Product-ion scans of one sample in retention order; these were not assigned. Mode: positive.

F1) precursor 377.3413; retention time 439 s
254.0558 100
346.2173 84
203.1808 78
160.1094 76
157.0052 75
235.0572 75
291.1531 75
374.3481 75
251.0488 73
287.2329 73

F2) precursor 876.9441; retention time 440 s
855.2781 100
799.2075 82
873.2776 82
776.2040 78
523.1755 76
800.2086 74
875.3121 73
840.2612 69
868.2808 69
875.2422 69

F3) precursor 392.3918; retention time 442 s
221.1740 100
250.1757 52
374.3020 46
375.3096 28
236.1610 28
220.1640 27
178.1207 26
249.2054 19
222.1810 17
164.1026 16

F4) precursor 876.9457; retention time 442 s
392.3149 100
506.3795 55
735.2199 54
147.0409 44
875.2776 38
799.2098 37
840.2820 37
873.3193 32
585.1521 31
263.1814 28

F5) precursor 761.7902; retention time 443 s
392.3125 100
393.3187 26
221.1755 14
374.3035 10
394.3167 9
236.1599 5
136.0735 5
178.1191 5
164.1029 4
276.1927 4

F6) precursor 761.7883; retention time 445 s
392.3123 100
393.3167 31
262.1755 18
276.1923 13
221.1768 9
263.1770 8
745.2544 7
355.2310 7
164.1045 7
316.1921 7

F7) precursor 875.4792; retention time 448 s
147.0463 100
237.0842 45
638.9314 42
857.2999 41
717.2037 39
630.2103 37
759.2323 34
490.2162 33
638.1571 33
224.1203 33

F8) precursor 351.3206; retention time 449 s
335.2931 100
142.1592 81
210.1844 60
156.1700 45
114.0929 43
195.1713 39
209.1531 37
196.1745 33
349.1825 33
191.1380 30

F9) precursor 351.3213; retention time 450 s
349.1854 100
210.1837 76
336.3009 66
194.1552 58
317.2839 45
331.6565 42
296.2021 40
147.1134 37
326.1141 37
225.0946 36

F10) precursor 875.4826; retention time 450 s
873.2827 100
857.2878 56
147.0412 53
735.2164 53
872.2813 45
859.2925 43
435.1446 38
289.1222 35
119.0528 34
797.2003 32

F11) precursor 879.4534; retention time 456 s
877.2667 100
876.2923 41
849.2859 38
857.2802 37
797.2027 35
757.2137 35
509.3366 32
861.2561 32
226.9525 30
215.1444 29

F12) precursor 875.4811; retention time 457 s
849.2617 100
147.0437 99
757.2119 88
719.2198 75
729.2042 71
604.8251 68
759.2136 66
839.2918 66
405.0810 62
314.1073 61

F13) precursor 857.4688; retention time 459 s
147.0434 100
839.2816 62
611.1695 32
837.2661 32
840.2783 26
719.2238 23
717.2037 22
699.2000 21
809.2740 21
737.2358 20

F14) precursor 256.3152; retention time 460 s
214.2253 100
241.1411 98
200.8130 96
215.0518 86
133.0836 84
222.1011 84
123.1138 81
189.1618 81
223.1283 81
254.1530 79

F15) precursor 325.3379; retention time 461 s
283.2046 100
323.2524 100
274.1537 98
233.2263 96
143.0176 92
201.0894 92
316.1480 83
267.3050 77
286.3087 70

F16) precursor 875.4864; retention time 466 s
799.1860 100
822.4739 88
424.9072 86
863.2883 85
663.9016 80
765.1957 79
759.2064 73
174.0582 71
368.1931 70
507.1549 70

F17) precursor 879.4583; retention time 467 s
799.1951 100
877.2487 73
147.0405 65
863.2927 65
862.2809 51
851.2623 50
800.2251 49
834.5165 49
759.2008 46
149.1033 43

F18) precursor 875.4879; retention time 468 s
799.2115 100
800.2152 68
646.0681 48
677.3900 45
341.1433 44
758.5765 43
812.2902 42
147.0433 41
639.1530 38
276.1103 37

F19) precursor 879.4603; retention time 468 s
851.2806 100
799.2132 97
877.2688 96
741.1970 70
680.1696 68
800.2131 60
587.1538 55
147.0403 54
215.0701 53
869.2827 46

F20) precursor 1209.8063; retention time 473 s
879.2764 100
880.2821 56
881.2789 21
882.2853 7
857.2781 4
877.7679 4
883.2882 3
877.2492 3
879.6161 3
571.2249 2

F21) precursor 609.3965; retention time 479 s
591.2570 100
478.2334 97
485.2350 91
277.1724 85
486.1897 83
559.2326 76
476.2237 73
550.2552 71
531.2388 63
155.0903 62

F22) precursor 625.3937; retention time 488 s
538.2513 100
565.2427 72
451.2116 71
521.2510 59
503.2433 51
466.2330 46
526.2576 43
465.2276 39
493.2574 33
494.2635 31

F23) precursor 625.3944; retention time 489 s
538.2558 100
451.2148 67
452.2183 57
539.2618 49
565.2427 48
467.2374 43
493.2606 42
566.2437 40
503.2393 39
504.2412 39

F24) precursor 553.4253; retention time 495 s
347.1572 100
508.3887 96
537.0726 96
536.4688 92
442.3000 90
347.9065 86
441.1886 84
319.1398 82
437.8839 78
551.3286 78

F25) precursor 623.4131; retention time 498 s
531.2383 100
559.2353 94
550.2546 86
551.2604 83
560.2599 47
226.9492 40
498.2337 35
552.2784 34
517.2391 32
461.2281 31

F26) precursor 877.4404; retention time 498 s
757.1990 100
849.2687 92
850.2711 86
758.2040 61
226.9528 56
875.8458 53
504.8150 52
857.2956 52
521.2640 41
288.9192 39

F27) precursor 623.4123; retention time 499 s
559.2321 100
533.2464 78
605.2759 75
503.2415 73
549.2469 61
551.2579 56
531.2346 55
550.2567 55
606.2855 51
485.2246 40

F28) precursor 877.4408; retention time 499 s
757.2014 100
849.2637 91
758.2061 89
875.2966 64
226.9567 46
762.0128 44
553.2546 43
367.2853 43
275.2058 40
843.2147 40

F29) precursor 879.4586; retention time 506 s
759.2198 100
226.9499 78
876.3002 64
147.0460 57
737.2451 45
437.1507 43
657.1769 39
877.2737 38
777.2354 35
123.0431 34

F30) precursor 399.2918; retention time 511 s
281.2083 100
397.1784 58
397.3089 55
270.1461 53
287.1898 51
370.1048 51
392.8794 51
300.1011 50
192.1427 48
297.2100 48

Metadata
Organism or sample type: Cyanobacteria
Mass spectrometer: maXis
Preparation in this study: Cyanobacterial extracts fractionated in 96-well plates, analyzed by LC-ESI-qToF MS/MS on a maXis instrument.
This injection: method: LC-ESI-qToF MS/MS, maXis
Project: Cyanobacteria
Repository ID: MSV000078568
